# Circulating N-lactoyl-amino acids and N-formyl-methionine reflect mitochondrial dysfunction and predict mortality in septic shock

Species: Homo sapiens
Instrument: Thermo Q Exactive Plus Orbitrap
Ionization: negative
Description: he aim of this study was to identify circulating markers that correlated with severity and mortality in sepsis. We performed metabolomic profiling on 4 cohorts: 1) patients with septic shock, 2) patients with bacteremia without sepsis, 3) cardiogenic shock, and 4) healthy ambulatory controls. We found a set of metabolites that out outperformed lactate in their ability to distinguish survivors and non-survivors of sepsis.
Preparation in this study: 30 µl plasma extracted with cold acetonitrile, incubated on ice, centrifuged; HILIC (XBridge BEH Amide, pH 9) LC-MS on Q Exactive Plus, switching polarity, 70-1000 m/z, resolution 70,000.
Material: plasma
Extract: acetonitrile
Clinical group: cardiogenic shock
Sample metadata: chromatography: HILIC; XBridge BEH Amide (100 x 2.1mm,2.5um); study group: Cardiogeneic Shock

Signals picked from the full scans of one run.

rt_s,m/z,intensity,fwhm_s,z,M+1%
95,185.118,9.9e5,6,-,-
95,246.075,9.9e5,7,2,26
97,143.108,1.1e7,5,1,8
97,165.092,6.4e6,5,1,11
97,187.134,1.4e6,5,1,13
97,885.550,1.2e6,4,1,53
97,107.050,1.0e6,6,-,-
98,182.046,1.3e6,12,1,7
98,202.051,1.2e6,6,1,10
99,185.001,1.2e6,6,1,10
100,129.056,1.4e8,14,1,7
100,159.103,1.0e6,17,1,9
101,582.378,2.7e6,5,1,32
102,554.347,1.5e7,6,1,28
102,578.346,6.1e6,5,1,33
102,580.362,2.5e6,5,1,33
102,537.331,2.4e6,6,1,27
102,524.278,1.8e6,6,1,30
102,254.623,1.2e6,5,2,26
102,561.331,9.3e5,5,1,31
104,500.278,1.7e6,5,1,28
105,87.009,4.8e6,4,-,-
105,114.020,9.6e5,4,-,-
106,476.278,2.1e6,7,1,24
107,90.019,2.2e6,6,-,-
107,146.966,1.3e6,10,-,-
108,114.020,2.4e6,5,-,-
111,87.009,1.0e7,13,1,3
112,90.019,2.5e6,9,-,-
112,134.007,1.5e6,17,-,-
113,142.062,1.0e6,11,1,6
114,115.076,1.2e6,6,-,-
117,254.982,1.7e6,9,1,6
118,115.040,1.6e7,16,1,6
118,137.024,1.1e6,13,1,8
119,141.017,2.6e6,11,-,-
121,165.056,1.7e6,20,1,10
123,140.919,1.6e6,5,-,-
124,78.919,1.0e7,5,-,-
125,80.917,1.3e7,5,-,-
128,142.917,1.9e6,17,-,-
128,182.825,1.7e6,13,-,-
128,178.844,1.0e6,16,-,-
129,180.827,8.8e5,13,-,-
130,80.917,1.4e7,12,-,-
130,78.919,1.3e7,13,-,-
130,189.004,2.6e6,13,1,7
130,140.919,1.9e6,8,-,-
130,117.019,1.1e6,13,1,4
130,180.842,1.0e6,17,-,-
132,101.025,3.0e6,5,-,-
132,141.017,2.8e6,13,-,-
132,121.029,9.5e5,21,-,-
135,273.972,1.6e6,11,1,10
139,101.025,4.2e6,15,1,5
139,107.050,1.5e6,17,-,-
140,578.346,1.2e6,28,1,32
141,131.071,3.8e6,21,-,-
141,101.061,1.5e6,71,-,-
142,554.346,3.4e6,26,1,29
142,267.124,2.4e6,21,1,15
144,194.046,1.4e7,18,1,10
144,150.056,1.0e6,17,1,9
144,476.278,9.9e5,25,1,25
145,204.067,2.4e6,19,1,13
145,174.056,9.3e5,19,1,12
146,141.017,3.3e6,19,-,-
150,85.005,1.1e6,53,-,-
152,115.040,9.7e5,16,-,-
153,87.009,3.3e6,4,-,-
153,255.631,1.1e6,7,2,33
153,116.928,9.1e5,10,-,-
155,321.041,4.2e7,11,1,11
155,251.013,2.8e7,11,1,10
155,167.028,2.0e7,11,1,8
155,277.051,1.3e7,11,1,11
155,907.053,9.0e6,12,1,41
155,207.023,7.4e6,11,1,9
155,143.003,6.0e6,11,1,3
155,127.008,6.0e6,11,1,3
155,233.061,4.1e6,11,1,10
155,168.012,1.6e6,11,1,7
155,288.619,1.6e6,10,2,33
155,691.029,1.4e6,10,2,64
155,178.044,1.4e6,11,1,9
155,448.307,8.8e5,11,1,26
156,90.019,7.8e6,4,-,-
156,94.981,9.8e5,7,-,-
157,87.009,5.9e7,11,1,3
158,245.093,7.6e6,13,1,15
159,90.019,1.6e7,24,-,-
162,87.009,6.1e7,13,1,3
163,488.999,9.5e5,30,1,19
168,541.039,1.1e6,17,-,-
175,87.009,5.0e7,12,-,-
175,83.025,1.2e6,68,-,-
176,117.056,1.4e7,26,1,6
179,197.007,9.4e5,21,1,9
180,151.026,1.3e7,10,1,6
180,85.005,9.5e5,28,-,-
180,279.059,8.8e5,10,1,7
187,141.017,3.8e6,30,1,5
189,92.928,3.6e6,4,-,-
191,286.925,1.6e6,7,1,5
191,150.887,1.5e6,9,-,-
191,152.884,1.4e6,9,-,-
192,279.039,5.8e7,8,1,10
192,135.031,1.3e7,7,1,6
192,92.928,8.8e6,12,-,-
192,243.062,5.2e6,8,1,9
192,171.008,1.9e6,7,1,6
192,96.922,1.2e6,18,-,-
192,188.035,1.1e6,8,1,10
192,111.020,9.2e5,8,-,-
193,191.020,7.3e6,13,1,7
193,94.925,6.1e6,13,-,-
193,129.019,5.6e6,13,1,5
193,238.049,2.9e6,7,1,9
193,96.970,1.4e6,9,-,-
195,127.026,5.2e6,27,1,3
195,134.895,2.6e6,15,-,-
195,177.023,1.5e6,12,1,8
195,239.093,1.2e6,12,-,-
195,263.063,1.1e6,13,-,-
196,112.052,3.2e7,11,1,4
196,178.051,3.9e6,11,1,11
197,148.028,1.5e7,9,1,4
198,181.051,1.7e7,13,1,10
200,92.928,6.3e6,7,-,-
204,281.055,3.9e6,10,1,10
208,157.037,1.5e6,10,1,4
210,89.025,1.9e6,22,-,-
219,75.009,2.0e6,9,-,-
220,263.628,1.3e6,5,2,28
220,528.264,9.3e5,5,1,28
222,198.954,1.2e6,28,-,-
223,263.104,2.9e7,5,1,14
223,103.040,3.7e6,10,-,-
223,151.026,1.6e6,11,1,5
223,145.062,1.2e6,5,-,-
223,106.059,1.0e6,9,-,-
224,72.943,9.9e5,24,-,-
224,70.946,9.6e5,24,-,-
224,283.082,8.8e5,6,1,13
225,102.020,2.1e6,11,1,7
225,117.019,1.4e6,11,1,7
225,112.986,1.3e6,12,-,-
225,116.035,9.9e5,12,1,10
225,128.035,9.8e5,10,-,-
227,103.040,5.2e7,4,1,5
227,124.991,1.6e7,5,-,-
227,215.073,9.1e6,5,-,-
227,218.092,8.3e6,5,-,-
227,89.025,6.6e6,20,-,-
227,92.035,3.8e6,20,-,-
227,101.025,3.1e6,6,1,5
227,75.009,3.0e6,12,1,3
227,214.077,2.0e6,5,-,-
227,73.030,1.3e6,11,-,-
227,255.233,1.3e6,24,1,17
227,107.062,1.2e6,5,-,-
227,129.056,9.5e5,21,1,6
227,88.004,9.4e5,12,1,4
227,300.039,9.1e5,10,1,8
227,167.046,9.0e5,11,1,6
228,194.046,3.5e6,6,1,10
228,85.005,1.0e6,64,-,-
229,94.925,5.4e6,7,-,-
230,216.981,3.8e6,6,1,7
230,225.024,2.8e6,9,1,2
231,92.928,1.1e7,5,-,-
234,94.925,8.4e6,6,-,-
234,511.291,2.1e6,5,1,31
234,96.922,1.5e6,11,-,-
234,162.842,1.1e6,9,-,-
234,116.929,1.1e6,14,-,-
234,164.840,1.0e6,8,-,-
234,197.808,9.7e5,11,-,-
235,92.928,1.2e7,8,-,-
235,134.895,6.6e6,8,-,-
235,525.270,3.6e6,5,1,30
235,82.954,2.1e6,15,-,-
235,136.892,2.1e6,8,-,-
235,133.051,1.5e6,8,1,5
235,194.906,1.3e6,9,-,-
235,561.247,1.1e6,5,1,27
235,96.970,1.1e6,16,-,-
235,152.884,9.4e5,10,-,-
235,150.887,9.1e5,10,-,-
237,117.056,2.8e6,5,1,5
237,268.801,9.5e5,9,-,-
239,184.048,5.4e6,6,1,5
239,160.061,2.2e6,5,1,6
243,141.017,5.4e6,15,1,5
243,300.039,1.2e6,6,-,-
243,83.025,1.1e6,27,-,-
244,203.083,3.3e7,6,1,12
244,261.041,2.6e6,6,1,12
244,539.250,1.6e6,5,1,29
244,165.019,1.1e6,5,-,-
244,111.020,1.0e6,6,-,-
244,155.010,9.9e5,5,-,-
245,163.061,4.2e6,5,1,8
246,199.038,2.3e7,8,1,7
246,223.082,1.9e7,8,1,8
246,261.079,9.1e6,6,1,10
246,216.981,4.8e6,5,1,7
246,260.082,2.5e6,6,1,12
246,264.089,2.1e6,6,-,-
246,137.024,1.3e6,5,-,-
246,215.033,1.1e6,8,-,-
248,92.035,2.9e8,3,1,0
248,164.072,3.1e7,7,1,9
248,253.093,5.4e6,6,1,13
248,425.147,2.9e6,7,1,16
248,357.066,2.6e6,9,1,13
248,206.067,1.7e6,7,1,9
248,256.103,1.3e6,6,-,-
249,89.025,1.3e9,7,1,3
249,187.042,7.3e7,8,1,7
249,190.052,3.4e7,8,1,3
249,186.045,1.9e7,8,1,7
249,189.055,7.6e6,9,-,-
249,179.056,4.5e6,7,1,7
249,193.062,3.4e6,8,-,-
249,221.012,3.4e6,7,1,4
249,182.066,2.3e6,6,-,-
249,71.014,1.4e6,8,-,-
249,115.020,1.2e6,13,-,-
249,90.019,1.1e6,8,-,-
250,92.035,3.5e8,7,1,0
250,87.009,4.2e6,6,-,-
250,201.038,2.0e6,8,1,14
250,204.048,1.7e6,9,1,10
250,224.022,1.5e6,6,-,-
250,192.066,9.5e5,8,-,-
251,105.047,1.8e7,5,1,2
251,88.996,2.4e6,10,-,-
251,89.052,1.9e6,6,-,-
252,89.054,1.8e6,8,-,-
252,203.064,1.5e6,7,-,-
252,171.027,1.3e6,16,1,6
256,89.025,3.6e8,6,-,-
256,130.087,5.5e7,7,1,0
256,189.040,1.2e7,5,1,8
256,131.091,3.4e6,7,1,3
257,103.040,1.0e7,9,-,-
257,269.055,5.6e6,6,1,7
257,201.058,2.8e6,6,1,7
257,233.078,1.1e6,6,1,8
257,73.030,1.1e6,10,-,-
258,130.051,6.6e6,5,1,6
258,541.265,2.0e6,5,1,31
258,88.041,1.6e6,5,-,-
259,243.062,1.1e7,7,1,9
260,89.025,8.8e7,5,-,-
263,183.016,1.9e7,9,1,6
263,218.103,2.6e6,5,1,11
263,165.005,1.6e6,11,1,7
264,146.046,1.3e6,4,1,5
265,119.035,2.0e7,7,1,4
265,149.045,1.4e6,8,1,6
267,130.087,4.9e7,6,1,0
267,131.091,3.2e6,6,1,3
268,89.025,4.7e7,13,-,-
268,128.072,2.3e6,6,1,6
270,160.062,4.8e6,5,1,7
271,141.017,7.2e6,31,-,-
271,256.060,3.3e6,10,1,9
271,151.061,3.2e6,7,1,6
271,187.038,1.4e6,6,1,6
273,75.009,1.9e6,13,1,4
273,144.067,1.4e6,5,1,6
273,130.051,1.3e6,6,1,6
274,148.044,1.0e7,8,-,-
274,116.035,3.5e6,5,1,4
275,77.021,1.0e6,5,-,-
275,258.075,9.8e5,5,1,9
276,144.030,2.6e6,10,1,6
276,126.020,1.7e6,8,1,6
279,151.007,2.8e6,8,1,4
279,328.107,2.2e6,5,1,12
280,215.033,2.5e6,10,1,6
280,179.056,1.2e6,6,1,6
280,176.093,1.0e6,5,1,7
282,139.026,8.7e5,6,-,-
283,881.871,1.5e6,7,-,-
285,879.895,9.5e6,6,1,23
285,819.874,6.4e6,7,1,22
285,855.850,5.5e6,11,1,22
285,882.870,1.5e6,10,1,23
285,126.905,9.9e5,8,-,-
286,165.005,2.5e6,5,1,7
287,180.067,1.8e7,7,1,9
289,182.032,4.0e7,8,1,5
289,139.026,4.6e6,8,1,4
289,387.053,2.4e6,5,1,8
289,96.021,8.8e5,8,1,4
292,199.969,2.0e6,6,1,3
292,329.029,1.1e6,5,1,8
293,116.072,4.0e7,7,1,0
293,117.075,2.3e6,7,1,2
293,146.082,1.1e6,7,1,7
294,944.888,1.2e7,7,1,26
294,141.017,6.8e6,12,-,-
294,146.046,6.2e6,6,1,5
294,271.004,1.4e6,7,1,4
295,128.035,5.0e7,6,1,6
295,83.025,1.2e6,53,1,4
298,105.019,2.5e6,4,-,-
298,169.062,1.3e6,4,-,-
301,141.017,1.2e7,22,-,-
301,113.024,6.9e6,4,-,-
301,71.014,4.5e6,4,-,-
301,105.038,1.9e6,4,-,-
301,167.065,1.8e6,4,-,-
301,169.062,1.5e6,8,1,11
301,103.004,1.4e6,28,-,-
301,180.034,1.2e6,9,-,-
301,103.040,9.4e5,29,-,-
301,85.030,8.8e5,4,-,-
302,124.007,6.6e7,7,1,2
302,114.056,4.0e7,6,1,5
302,89.025,3.6e7,25,-,-
302,182.032,2.0e7,10,-,-
302,105.019,1.5e7,9,1,3
302,308.099,5.9e6,7,1,13
302,304.071,3.0e6,7,1,10
302,314.119,2.7e6,7,1,7
302,149.045,2.6e6,3,-,-
302,139.026,2.2e6,12,1,7
302,196.059,1.6e6,5,1,8
302,285.083,1.4e6,9,1,12
302,310.091,1.4e6,7,-,-
302,79.957,1.2e6,6,-,-
302,242.052,1.0e6,19,-,-
302,146.082,8.8e5,7,-,-
304,294.119,1.8e7,6,1,12
304,74.024,1.8e7,5,-,-
304,300.139,7.9e6,6,1,5
304,287.052,2.9e6,6,1,12
304,125.024,1.6e6,3,-,-
304,173.093,1.5e6,7,-,-
304,360.131,1.3e6,8,1,23
304,217.048,1.1e6,7,-,-
304,111.020,1.1e6,6,-,-
305,71.014,3.4e7,5,-,-
305,221.053,2.8e7,19,-,-
305,181.072,1.6e7,6,1,7
305,136.052,4.3e6,5,-,-
305,89.043,3.7e6,5,-,-
305,351.141,3.3e6,5,1,11
305,171.077,2.4e6,5,1,7
305,177.040,2.2e6,15,1,11
305,175.072,1.6e6,6,-,-
305,357.161,1.3e6,5,-,-
306,215.033,6.6e7,19,1,7
306,113.024,5.4e7,7,-,-
306,105.038,1.5e7,7,-,-
306,149.055,1.0e7,7,-,-
306,223.050,9.2e6,19,-,-
306,95.014,4.3e6,7,-,-
306,269.088,2.1e6,13,1,15
306,220.049,1.9e6,19,-,-
306,75.000,1.1e6,6,-,-
306,275.108,1.1e6,10,-,-
306,184.098,9.4e5,10,1,15
307,161.045,3.6e7,7,-,-
307,74.024,2.6e7,9,-,-
307,132.030,8.8e6,5,1,4
307,299.098,1.3e6,6,-,-
307,491.729,8.8e5,6,2,45
308,319.115,7.2e6,5,1,9
308,139.051,3.0e6,5,-,-
308,325.135,2.7e6,5,-,-
308,401.697,2.4e6,6,2,40
308,311.666,1.9e6,6,2,36
308,114.020,1.3e6,8,-,-
308,196.073,1.1e6,5,-,-
309,89.025,8.0e7,6,1,4
309,71.014,3.7e7,5,1,5
311,179.056,2.0e8,13,1,7
311,185.076,8.8e7,13,1,0
311,101.025,5.0e7,10,1,4
311,92.035,4.5e7,13,-,-
311,119.035,4.1e7,13,1,4
311,118.041,3.3e7,12,1,0
311,239.077,2.9e7,13,1,8
311,123.048,1.8e7,8,-,-
311,149.055,1.3e7,6,-,-
311,149.045,1.3e7,10,1,6
311,245.097,1.3e7,12,1,2
311,85.030,1.0e7,12,1,4
311,365.139,9.7e6,10,1,7
311,222.062,9.3e6,12,1,9
311,136.052,5.7e6,8,-,-
311,90.019,5.5e6,10,-,-
311,228.082,4.4e6,13,-,-
311,155.046,3.8e6,10,1,9
311,154.062,3.4e6,13,-,-
